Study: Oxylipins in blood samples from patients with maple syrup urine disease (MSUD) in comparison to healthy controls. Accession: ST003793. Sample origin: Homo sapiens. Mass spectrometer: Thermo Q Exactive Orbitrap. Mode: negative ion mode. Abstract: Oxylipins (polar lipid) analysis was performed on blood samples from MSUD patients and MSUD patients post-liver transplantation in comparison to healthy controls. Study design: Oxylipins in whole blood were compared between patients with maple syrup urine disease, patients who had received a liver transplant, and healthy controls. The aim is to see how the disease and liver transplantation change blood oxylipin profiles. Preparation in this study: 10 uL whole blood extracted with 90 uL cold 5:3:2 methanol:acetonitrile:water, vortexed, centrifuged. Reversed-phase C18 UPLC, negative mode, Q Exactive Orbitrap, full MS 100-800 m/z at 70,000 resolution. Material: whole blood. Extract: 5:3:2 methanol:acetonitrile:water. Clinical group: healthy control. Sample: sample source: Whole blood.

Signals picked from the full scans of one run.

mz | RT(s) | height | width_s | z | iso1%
672.389 | 324 | 9.6e4 | 4 | 1 | 40
766.415 | 324 | 9.2e4 | 9 | - | -
295.189 | 325 | 1.1e5 | 3 | - | -
728.379 | 325 | 1.0e5 | 3 | 1 | 33
335.244 | 325 | 7.2e5 | 3 | 1 | 20
369.301 | 325 | 2.0e5 | 3 | 1 | 25
540.367 | 325 | 1.1e5 | 3 | 1 | 37
273.207 | 325 | 9.2e4 | 3 | - | -
636.350 | 325 | 6.6e5 | 4 | 1 | 32
678.363 | 325 | 5.5e5 | 3 | 1 | 33
351.221 | 325 | 3.8e5 | 3 | 1 | 16
769.378 | 325 | 3.6e5 | 3 | 1 | 37
784.477 | 325 | 2.6e5 | 9 | 1 | 48
750.566 | 325 | 1.6e5 | 2 | 1 | 45
283.264 | 326 | 2.3e5 | 4 | 1 | 21
363.221 | 326 | 1.7e5 | 4 | 1 | 24
676.347 | 326 | 1.7e5 | 3 | 1 | 36
353.216 | 326 | 2.6e5 | 7 | 1 | 25
285.244 | 326 | 1.9e5 | 3 | 1 | 24
372.258 | 326 | 1.1e5 | 4 | - | -
722.389 | 327 | 3.8e5 | 7 | - | -
678.435 | 327 | 2.4e5 | 4 | 1 | 36
650.332 | 327 | 1.4e5 | 4 | 1 | 35
466.294 | 327 | 1.4e5 | 4 | 1 | 40
620.327 | 327 | 1.2e5 | 4 | - | -
702.363 | 327 | 1.2e5 | 5 | 1 | 42
733.515 | 327 | 9.7e4 | 5 | 1 | 45
511.400 | 327 | 3.7e5 | 4 | 1 | 33
439.343 | 328 | 2.2e5 | 12 | 1 | 27
433.332 | 328 | 2.1e5 | 4 | 1 | 29
753.381 | 328 | 1.7e5 | 4 | 1 | 43
718.430 | 328 | 1.4e5 | 4 | - | -
723.393 | 328 | 1.3e5 | 7 | - | -
725.346 | 328 | 1.3e5 | 4 | 1 | 29
726.457 | 328 | 1.0e5 | 7 | 1 | 52
299.259 | 328 | 6.1e5 | 3 | 1 | 22
716.379 | 328 | 4.3e5 | 3 | 1 | 49
522.320 | 328 | 3.1e5 | 2 | 1 | 37
546.282 | 328 | 2.4e5 | 2 | 1 | 25
437.268 | 328 | 2.2e5 | 3 | - | -
